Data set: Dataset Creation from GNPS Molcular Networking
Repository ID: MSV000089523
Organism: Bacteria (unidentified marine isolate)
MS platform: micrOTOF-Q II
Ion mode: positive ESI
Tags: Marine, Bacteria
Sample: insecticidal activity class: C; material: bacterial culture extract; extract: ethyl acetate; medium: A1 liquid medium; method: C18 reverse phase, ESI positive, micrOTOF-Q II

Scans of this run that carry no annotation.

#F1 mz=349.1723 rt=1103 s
277.213 (100), 105.076 (81), 133.092 (59), 89.950 (56), 312.252 (56), 293.224 (54), 121.067 (53), 316.184 (53), 275.187 (52), 92.059 (51), 302.189 (51), 123.110 (42), 103.047 (41), 104.047 (41), 315.153 (40), 331.262 (39), 292.096 (36), 266.215 (35), 277.127 (35), 304.130 (35), 330.113 (35), 311.172 (34)

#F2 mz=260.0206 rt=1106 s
260.022 (100), 107.999 (38), 109.012 (12), 122.006 (10), 130.038 (8), 121.098 (7), 119.082 (7), 105.081 (7), 94.041 (6), 131.035 (6), 95.997 (6), 155.060 (6), 126.037 (6), 142.069 (6), 102.044 (5), 129.063 (5), 97.012 (5), 116.049 (5), 109.992 (4), 242.084 (4), 117.089 (4), 110.105 (3)

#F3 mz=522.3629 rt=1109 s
486.315 (100), 288.086 (27), 468.341 (25), 487.320 (18), 520.169 (16), 330.129 (15), 270.065 (13), 339.260 (13), 289.083 (12), 520.321 (10), 95.076 (10), 504.331 (9), 105.072 (9), 484.338 (9), 466.341 (8), 379.313 (8), 295.235 (8), 340.308 (7), 493.221 (7), 406.167 (7), 387.280 (7), 505.311 (6)

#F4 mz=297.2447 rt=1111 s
279.236 (100), 95.080 (83), 117.076 (54), 107.094 (49), 127.048 (41), 105.068 (41), 119.085 (39), 91.052 (36), 281.226 (33), 128.075 (29), 106.077 (28), 123.103 (28), 104.072 (23), 261.154 (22), 278.229 (22), 261.222 (21), 121.097 (20), 266.207 (20), 96.039 (19), 99.034 (19), 280.209 (19), 268.113 (18)

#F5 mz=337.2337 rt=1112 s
335.219 (100), 105.071 (45), 96.042 (35), 305.128 (32), 320.145 (27), 106.081 (22), 138.065 (22), 319.217 (21), 321.155 (21), 329.741 (21), 322.169 (20), 97.043 (20), 107.037 (20), 284.166 (20), 301.194 (20), 107.092 (19), 129.065 (19), 295.059 (19), 299.186 (19), 89.054 (18), 102.073 (18), 290.139 (18)

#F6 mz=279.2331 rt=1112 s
91.047 (100), 279.232 (84), 105.063 (60), 277.049 (56), 133.107 (37), 103.050 (36), 92.895 (36), 140.979 (36), 130.054 (35), 95.083 (34), 101.057 (34), 108.091 (33), 95.010 (32), 164.141 (32), 97.079 (28), 149.127 (27), 207.175 (24), 249.041 (23), 121.040 (19), 115.135 (19), 261.096 (15), 69.024 (14)

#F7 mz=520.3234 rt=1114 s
502.314 (100), 288.080 (89), 270.070 (74), 486.320 (63), 503.318 (58), 518.325 (45), 371.288 (32), 484.312 (29), 413.248 (28), 344.103 (27), 385.231 (25), 355.270 (23), 481.351 (23), 133.096 (23), 337.255 (23), 500.324 (22), 517.327 (22), 295.223 (22), 384.232 (22), 341.179 (21), 404.107 (20), 266.118 (20)

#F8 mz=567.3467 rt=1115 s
414.299 (100), 415.303 (21), 532.329 (14), 565.336 (8), 550.338 (5), 416.307 (5), 321.255 (4), 339.261 (3), 549.321 (3), 553.393 (3), 533.335 (3)

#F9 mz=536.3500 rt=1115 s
502.314 (100), 410.258 (42), 503.314 (35), 428.273 (29), 498.305 (23), 500.342 (23), 520.342 (22), 481.376 (19), 117.067 (17), 335.230 (17), 484.314 (16), 534.320 (16), 353.255 (15), 107.082 (15), 534.225 (14), 337.241 (14), 474.356 (11), 446.291 (11), 521.343 (11), 401.269 (11), 533.377 (10), 336.235 (10)

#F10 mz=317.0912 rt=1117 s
317.095 (100), 289.102 (94), 271.085 (70), 290.098 (20), 315.298 (16), 272.082 (16), 299.081 (9), 280.231 (8), 105.062 (8), 91.052 (8), 95.081 (7), 253.065 (7), 97.061 (6), 117.067 (6), 281.205 (6), 282.122 (6), 119.080 (6), 131.077 (6), 273.069 (5), 283.045 (5), 296.288 (5), 260.001 (5)

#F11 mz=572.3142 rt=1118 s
272.295 (100), 299.219 (91), 555.330 (90), 570.350 (84), 391.161 (72), 396.327 (71), 553.376 (71), 261.155 (70), 521.330 (70), 557.198 (70), 557.351 (70), 538.335 (69), 288.160 (67), 371.227 (63), 404.277 (61), 339.244 (58), 99.057 (55), 144.064 (55), 352.137 (54), 554.352 (53), 465.273 (52), 143.094 (50)

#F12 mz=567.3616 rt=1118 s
414.302 (100), 415.306 (24), 532.320 (23), 109.100 (8), 565.343 (5), 416.285 (5), 553.412 (5), 551.368 (5), 550.358 (5), 339.268 (5), 91.049 (4), 105.067 (4), 433.294 (3), 100.072 (3), 514.375 (3)

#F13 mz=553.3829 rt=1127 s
410.269 (100), 500.336 (86), 428.277 (78), 355.266 (36), 335.236 (29), 501.336 (29), 411.272 (27), 518.338 (18), 429.280 (14), 446.293 (11), 356.269 (8), 336.240 (8), 464.292 (8), 536.367 (7), 519.336 (7), 353.238 (7), 537.370 (6), 502.344 (5), 261.164 (5), 465.314 (5), 291.215 (5), 516.322 (4)

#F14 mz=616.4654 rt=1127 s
616.460 (100), 557.394 (81), 599.431 (77), 600.430 (44), 291.212 (33), 558.393 (29), 337.233 (28), 117.086 (25), 614.359 (23), 367.219 (22), 335.227 (18), 333.209 (18), 613.399 (16), 305.215 (14), 349.262 (12), 425.302 (12), 596.336 (12), 126.038 (12), 559.413 (12), 105.073 (11), 175.151 (10), 287.189 (10)

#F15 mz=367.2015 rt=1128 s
332.192 (100), 323.163 (31), 105.063 (21), 322.161 (19), 350.188 (19), 119.078 (16), 351.187 (15), 129.069 (15), 269.123 (14), 109.117 (14), 298.161 (14), 352.255 (13), 101.071 (12), 256.121 (12), 135.079 (11), 365.225 (11), 354.276 (11), 95.075 (11), 336.153 (10), 255.067 (10), 100.075 (10), 333.172 (10)

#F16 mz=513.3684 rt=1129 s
513.365 (100), 102.089 (16), 471.362 (15), 461.310 (10), 495.368 (7), 511.329 (7), 109.093 (7), 297.145 (6), 511.174 (6), 107.060 (5), 378.309 (5), 270.182 (5), 353.247 (5), 349.253 (5), 459.315 (4), 472.353 (4), 496.343 (4), 453.351 (4), 510.386 (4), 283.095 (4), 470.477 (4), 497.315 (4)

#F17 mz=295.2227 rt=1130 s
105.063 (100), 95.080 (93), 279.234 (91), 109.094 (69), 277.217 (51), 119.086 (49), 135.092 (46), 259.213 (43), 107.087 (34), 93.060 (34), 118.056 (33), 121.081 (33), 261.231 (30), 133.069 (28), 120.045 (25), 115.978 (24), 106.055 (22), 180.074 (22), 266.143 (22), 91.088 (21), 157.096 (21), 110.089 (20)

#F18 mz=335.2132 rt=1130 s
333.198 (100), 280.233 (61), 123.066 (26), 317.215 (19), 99.047 (16), 98.106 (15), 173.023 (15), 109.035 (15), 259.081 (14), 302.162 (13), 116.055 (13), 133.096 (13), 109.104 (13), 113.013 (13), 294.152 (13), 103.045 (12), 303.167 (12), 130.034 (11), 107.072 (11), 137.133 (11), 276.067 (11), 106.065 (10)

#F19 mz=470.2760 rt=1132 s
470.277 (100), 268.106 (32), 136.058 (29), 353.240 (5), 100.070 (5), 119.082 (4), 107.081 (4), 269.112 (3), 397.300 (3), 105.072 (3), 109.100 (3), 415.321 (2), 131.083 (2), 357.195 (2), 338.220 (2), 311.276 (2), 468.230 (2), 339.224 (2), 379.301 (2), 335.240 (2), 298.104 (2), 103.047 (2)

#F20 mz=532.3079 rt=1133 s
532.309 (100), 513.405 (49), 514.396 (22), 126.036 (14), 100.074 (7), 495.395 (7), 497.381 (5), 131.092 (4), 496.382 (4), 515.381 (4), 529.322 (4), 335.220 (3), 105.065 (3), 530.215 (3), 516.315 (3), 102.090 (2), 428.278 (2), 130.035 (2), 337.248 (2), 296.119 (2), 395.149 (2), 479.264 (2)

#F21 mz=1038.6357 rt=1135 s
1038.636 (100), 470.293 (12), 399.247 (10), 357.199 (9), 371.224 (8), 524.326 (7), 569.349 (7), 527.298 (7), 641.399 (7), 300.184 (6), 452.292 (6), 428.206 (6), 355.240 (6), 425.267 (6), 1020.596 (6), 541.317 (5), 444.290 (5), 369.250 (5), 499.334 (5), 454.299 (5), 372.211 (4), 622.400 (4)

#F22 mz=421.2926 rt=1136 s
280.144 (100), 308.136 (29), 353.246 (13), 281.141 (8), 421.288 (5), 354.248 (5), 335.245 (4), 275.198 (4), 371.262 (4), 367.258 (3)

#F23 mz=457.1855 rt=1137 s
314.127 (100), 342.125 (27), 315.133 (24), 343.123 (12), 455.299 (10), 425.239 (9), 455.128 (6), 324.248 (6), 91.046 (5), 439.306 (5), 277.209 (5), 105.076 (5), 281.141 (5), 293.195 (5), 296.116 (5), 277.135 (4), 423.175 (4), 424.273 (4), 426.179 (4), 297.128 (4), 403.282 (4), 344.200 (4)

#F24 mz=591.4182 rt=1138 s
573.402 (100), 574.405 (47), 591.422 (29), 575.409 (12), 559.419 (8), 555.386 (6), 321.205 (6), 577.429 (6), 117.064 (5), 576.377 (4), 105.067 (4), 306.067 (4), 120.080 (4), 589.338 (4), 154.088 (4), 439.325 (4), 333.206 (4), 308.145 (3), 556.377 (3)

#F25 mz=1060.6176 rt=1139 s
1060.613 (100), 423.203 (5), 617.435 (4), 452.268 (3), 523.245 (3), 613.387 (3), 631.355 (3), 356.152 (3), 1042.593 (3), 461.170 (3), 292.110 (3), 398.103 (3), 371.247 (3), 401.284 (3), 495.316 (3), 420.011 (3), 521.195 (3), 558.251 (3), 571.218 (3), 493.147 (3), 707.404 (3), 812.792 (3)

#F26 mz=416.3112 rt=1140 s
416.306 (100), 302.096 (93), 323.270 (43), 93.062 (38), 337.173 (34), 129.065 (30), 105.065 (28), 341.291 (26), 275.184 (25), 414.211 (25), 107.082 (24), 365.269 (23), 368.127 (22), 333.228 (22), 257.118 (21), 390.212 (20), 91.050 (20), 125.065 (20), 159.117 (20), 281.083 (20), 296.113 (20), 351.226 (20)

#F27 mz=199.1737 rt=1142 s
97.059 (100), 109.102 (45), 95.079 (34), 108.082 (29), 107.088 (28), 110.069 (27), 98.073 (26), 112.014 (23), 93.060 (23), 143.121 (21), 149.124 (21), 125.982 (20), 98.000 (12), 180.078 (11), 154.062 (7)

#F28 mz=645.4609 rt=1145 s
297.241 (100), 333.202 (64), 315.257 (37), 645.470 (35), 279.231 (31), 337.235 (22), 298.245 (21), 334.208 (10), 105.070 (10), 107.081 (5), 280.239 (5), 109.098 (4), 95.089 (4), 377.287 (4), 417.221 (4), 316.257 (4), 643.408 (4), 338.234 (4), 335.219 (3)

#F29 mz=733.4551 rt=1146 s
395.190 (100), 337.236 (33), 396.186 (20), 377.177 (20), 591.525 (19), 731.421 (19), 367.207 (18), 389.263 (17), 420.253 (14), 339.257 (13), 421.248 (11), 378.176 (11), 592.542 (11), 333.198 (10), 297.234 (10), 423.190 (9), 418.155 (9), 121.064 (8), 338.241 (8), 390.194 (8), 715.469 (8), 347.177 (7)

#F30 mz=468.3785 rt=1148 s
468.383 (100), 380.330 (32), 98.093 (11), 381.333 (9), 382.343 (2), 105.067 (1), 109.100 (1), 365.320 (1), 295.234 (1), 372.259 (1), 353.234 (1)

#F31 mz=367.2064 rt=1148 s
367.211 (100), 351.208 (8), 331.218 (8), 115.047 (7), 339.223 (7), 365.095 (7), 289.153 (6), 338.130 (6), 320.210 (6), 291.234 (6), 321.207 (6), 104.052 (5), 121.086 (5), 315.317 (5), 97.093 (5), 143.074 (5), 347.187 (5), 279.085 (5), 335.215 (5), 289.249 (5), 318.109 (5), 325.086 (5)

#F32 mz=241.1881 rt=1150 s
99.074 (100), 107.075 (91), 105.066 (82), 109.095 (73), 91.047 (72), 97.060 (57), 101.030 (31), 207.139 (27), 103.044 (26), 133.055 (25), 93.069 (22), 131.106 (17), 90.919 (16), 107.850 (12), 147.026 (12), 167.968 (10), 121.931 (7)

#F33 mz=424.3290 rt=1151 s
353.281 (100), 371.282 (64), 335.272 (45), 308.126 (21), 355.268 (20), 373.278 (20), 407.303 (18), 105.068 (18), 354.295 (17), 157.119 (17), 390.276 (12), 280.146 (12), 372.299 (12), 404.284 (12), 133.100 (11), 130.060 (10), 101.087 (9), 119.084 (9), 115.074 (8), 367.255 (7), 347.136 (7), 282.182 (7)

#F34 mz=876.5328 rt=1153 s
860.505 (100), 105.075 (88), 541.295 (85), 411.231 (71), 269.140 (58), 295.124 (57), 454.245 (57), 286.137 (56), 497.236 (54), 271.156 (53), 569.391 (53), 498.119 (51), 106.074 (49), 124.078 (49), 133.078 (49), 338.227 (47), 475.109 (47), 548.389 (47), 431.380 (46), 429.161 (45), 490.244 (45), 333.325 (44)

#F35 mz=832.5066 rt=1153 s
832.504 (100), 105.066 (85), 816.481 (32), 445.255 (25), 443.267 (17), 815.518 (13), 359.198 (13), 415.238 (13), 134.085 (12), 364.158 (12), 518.270 (12), 288.188 (10), 817.476 (10), 529.197 (9), 803.408 (9), 358.204 (9), 397.272 (9), 341.133 (9), 376.762 (9), 335.220 (9), 347.069 (9), 452.062 (9)

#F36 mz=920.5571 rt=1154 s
447.211 (100), 100.076 (73), 421.279 (73), 701.317 (73), 613.362 (69), 388.322 (67), 426.113 (66), 740.521 (66), 452.172 (63), 542.303 (63), 106.082 (62), 271.155 (62), 406.185 (62), 525.312 (62), 609.409 (60), 253.860 (59), 366.124 (59), 762.030 (58), 377.115 (56), 400.256 (56), 425.267 (55), 477.145 (55)

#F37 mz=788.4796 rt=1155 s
788.484 (100), 105.069 (49), 771.443 (17), 772.453 (11), 773.473 (9), 477.306 (5), 275.200 (4), 279.182 (4), 473.290 (4), 402.221 (4), 121.064 (4), 312.231 (4), 540.312 (4), 133.079 (4), 362.310 (4), 302.143 (3), 397.219 (3), 553.322 (3), 633.363 (3), 239.067 (3), 337.234 (3), 476.268 (3)

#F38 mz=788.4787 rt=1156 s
788.475 (100), 105.069 (55), 772.452 (34), 771.451 (25), 773.470 (7), 355.202 (6), 534.154 (5), 403.238 (5), 279.142 (4), 309.199 (4), 133.080 (4), 500.151 (4), 441.304 (4), 773.283 (4), 106.083 (4), 165.122 (4), 785.373 (4), 296.153 (4), 315.132 (4), 368.227 (4), 119.049 (4), 323.263 (4)

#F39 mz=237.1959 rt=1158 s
91.054 (100), 105.063 (88), 92.055 (34), 133.098 (25), 134.098 (16), 121.097 (15), 120.115 (15), 129.074 (13), 149.085 (12), 135.120 (9), 93.061 (8), 95.046 (8), 109.112 (8), 105.910 (8), 157.101 (8), 131.091 (7), 119.083 (7), 103.044 (5), 165.118 (4), 97.108 (4), 102.996 (4), 92.907 (3)

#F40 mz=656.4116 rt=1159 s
656.409 (100), 105.069 (96), 639.384 (79), 638.416 (41), 640.376 (26), 621.405 (23), 620.399 (18), 107.088 (17), 335.227 (16), 313.179 (14), 337.248 (12), 295.165 (11), 309.192 (11), 269.156 (11), 131.088 (11), 119.080 (10), 374.185 (10), 316.106 (10), 624.346 (10), 296.103 (9), 373.304 (9), 357.254 (9)

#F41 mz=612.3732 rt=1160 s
105.068 (100), 595.340 (84), 313.181 (31), 491.281 (22), 335.214 (19), 596.367 (17), 442.285 (15), 610.240 (13), 609.405 (12), 610.359 (11), 103.052 (11), 269.143 (11), 109.097 (11), 597.351 (11), 121.092 (9), 439.250 (9), 333.196 (9), 314.216 (9), 414.291 (9), 550.015 (9), 265.159 (9), 128.053 (8)

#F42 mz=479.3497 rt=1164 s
444.309 (100), 426.300 (69), 445.310 (35), 337.250 (25), 427.303 (24), 355.266 (12), 105.071 (8), 319.232 (6), 477.211 (6), 374.263 (5), 107.086 (4), 338.259 (4), 119.083 (4), 412.279 (4), 356.270 (4)

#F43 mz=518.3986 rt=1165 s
518.397 (100), 516.380 (67), 382.346 (59), 380.330 (31), 383.350 (20), 98.092 (17), 381.334 (12), 288.082 (3), 384.351 (3), 270.073 (2)

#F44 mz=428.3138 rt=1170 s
428.311 (100), 339.271 (91), 302.118 (74), 289.106 (71), 355.282 (53), 115.047 (45), 105.065 (44), 380.307 (40), 321.272 (39), 373.272 (34), 91.048 (34), 291.015 (31), 395.284 (30), 391.241 (28), 392.270 (27), 98.001 (26), 280.166 (26), 384.291 (26), 227.211 (25), 367.175 (25), 297.236 (24), 323.112 (24)

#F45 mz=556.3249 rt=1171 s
132.043 (100), 556.326 (53), 150.055 (29), 133.045 (8), 371.256 (4), 383.257 (4), 104.047 (4)

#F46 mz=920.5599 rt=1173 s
486.320 (100), 487.312 (58), 361.154 (36), 556.346 (30), 460.251 (28), 360.116 (26), 415.207 (25), 522.269 (23), 459.224 (22), 905.535 (21), 461.085 (20), 337.268 (16), 505.317 (16), 558.316 (16), 287.092 (15), 107.098 (15), 402.266 (15), 794.251 (15), 517.269 (14), 525.257 (14), 658.349 (14), 477.249 (14)

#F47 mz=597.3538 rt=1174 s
430.294 (100), 132.043 (42), 597.354 (42), 431.294 (30), 412.283 (15), 448.302 (15), 150.053 (10), 355.262 (8), 337.251 (6), 432.309 (5), 449.303 (5), 579.373 (4), 413.289 (4)

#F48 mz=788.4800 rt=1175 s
788.476 (100), 105.068 (28), 771.443 (16), 772.452 (14), 121.065 (14), 773.464 (5), 353.232 (3), 357.211 (3), 131.083 (2), 577.339 (2), 309.185 (2), 122.073 (2), 103.047 (2), 313.181 (2), 445.248 (2), 360.138 (2), 269.162 (2), 106.072 (2), 119.046 (2), 535.378 (2), 297.195 (2), 385.229 (2)

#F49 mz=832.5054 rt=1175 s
832.510 (100), 105.067 (39), 817.461 (27), 816.473 (21), 121.066 (18), 103.054 (11), 550.319 (10), 106.070 (10), 339.251 (9), 373.266 (9), 533.331 (8), 509.252 (8), 815.470 (8), 361.141 (8), 554.341 (7), 297.155 (7), 356.253 (7), 443.302 (7), 459.274 (7), 120.049 (7), 536.395 (7), 712.418 (6)

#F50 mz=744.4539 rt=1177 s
744.455 (100), 727.426 (43), 105.068 (38), 121.063 (19), 728.427 (16), 401.233 (4), 269.151 (4), 729.450 (3), 119.051 (3), 106.068 (3), 624.358 (3), 333.197 (3), 335.216 (2), 313.194 (2), 397.229 (2), 728.637 (2), 103.052 (2), 415.215 (2), 131.091 (2), 742.394 (2), 484.307 (2), 533.305 (2)

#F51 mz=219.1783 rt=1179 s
105.067 (100), 107.079 (63), 119.085 (51), 91.052 (40), 115.053 (33), 128.057 (28), 95.081 (27), 117.069 (24), 92.052 (22), 116.055 (21), 103.051 (21), 129.068 (17), 131.089 (17), 109.107 (14), 145.103 (13), 108.091 (10), 97.057 (9), 111.107 (8), 93.073 (8), 142.131 (8), 110.103 (7), 133.036 (7)

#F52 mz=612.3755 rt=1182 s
105.068 (100), 595.347 (86), 612.374 (76), 596.353 (57), 269.152 (33), 491.285 (27), 313.175 (17), 121.068 (13), 445.262 (11), 558.398 (11), 597.375 (9), 91.050 (9), 103.056 (9), 106.070 (8), 492.293 (7), 610.344 (7), 131.087 (7), 401.224 (7), 353.242 (6), 489.289 (6), 122.064 (6), 593.443 (6)

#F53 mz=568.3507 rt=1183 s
105.070 (100), 551.317 (92), 447.263 (68), 121.062 (46), 568.346 (44), 552.317 (31), 269.160 (19), 448.269 (18), 533.305 (16), 359.207 (16), 507.304 (15), 445.248 (14), 103.054 (14), 313.179 (14), 106.077 (12), 318.098 (12), 554.344 (11), 446.286 (11), 534.382 (11), 353.249 (11), 408.300 (10), 442.290 (9)

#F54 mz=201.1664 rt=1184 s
115.053 (100), 91.052 (97), 103.063 (84), 105.064 (78), 95.076 (51), 106.124 (38), 116.093 (38), 161.042 (37), 56.900 (34), 144.080 (32), 128.051 (30), 131.077 (28), 133.101 (28), 129.062 (27), 93.053 (10), 116.976 (10), 131.002 (10), 158.805 (4)

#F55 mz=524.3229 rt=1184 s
105.068 (100), 403.233 (96), 507.298 (52), 269.152 (51), 355.260 (37), 404.241 (28), 266.127 (24), 103.052 (24), 508.286 (22), 373.278 (20), 121.067 (17), 313.185 (16), 302.144 (15), 315.164 (13), 93.067 (13), 294.115 (12), 489.295 (11), 444.293 (10), 106.072 (10), 509.327 (10), 404.381 (9), 405.217 (9)

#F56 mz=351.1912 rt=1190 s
98.977 (100), 299.226 (98), 95.078 (91), 128.055 (84), 105.069 (77), 92.057 (75), 305.086 (75), 274.213 (74), 93.068 (68), 315.216 (68), 121.021 (65), 320.078 (65), 145.061 (63), 319.280 (61), 97.026 (60), 269.103 (58), 130.081 (54), 336.154 (53), 263.002 (51), 268.122 (47), 333.214 (47), 335.345 (46)

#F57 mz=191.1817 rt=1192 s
105.071 (100), 117.063 (37), 107.082 (36), 133.106 (36), 91.053 (35), 66.891 (32), 103.056 (29), 104.058 (25), 119.095 (23), 121.101 (23), 131.080 (21), 135.116 (20), 105.013 (16), 130.080 (16), 120.092 (14), 90.986 (14), 150.083 (14)

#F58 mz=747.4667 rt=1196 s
395.192 (100), 378.167 (34), 377.183 (30), 121.064 (24), 396.197 (24), 326.149 (21), 353.278 (15), 747.458 (15), 267.132 (14), 481.337 (9), 280.146 (6), 379.169 (4), 327.156 (4), 397.196 (4), 361.144 (3), 257.135 (3), 130.049 (3)

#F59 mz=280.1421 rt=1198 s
280.146 (100), 91.052 (66), 146.092 (49), 130.095 (47), 123.074 (46), 149.059 (46), 262.142 (45), 108.044 (43), 96.086 (42), 158.086 (40), 278.110 (34)

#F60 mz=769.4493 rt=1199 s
769.448 (100), 326.147 (47), 280.149 (27), 475.319 (13), 429.269 (8), 767.411 (7), 476.305 (7), 327.159 (6), 604.366 (6), 376.271 (6), 417.175 (6), 130.044 (6), 443.298 (6), 650.382 (6), 348.138 (5), 649.394 (5), 462.259 (5), 521.313 (5), 308.118 (5), 427.306 (5), 375.245 (4), 459.307 (4)
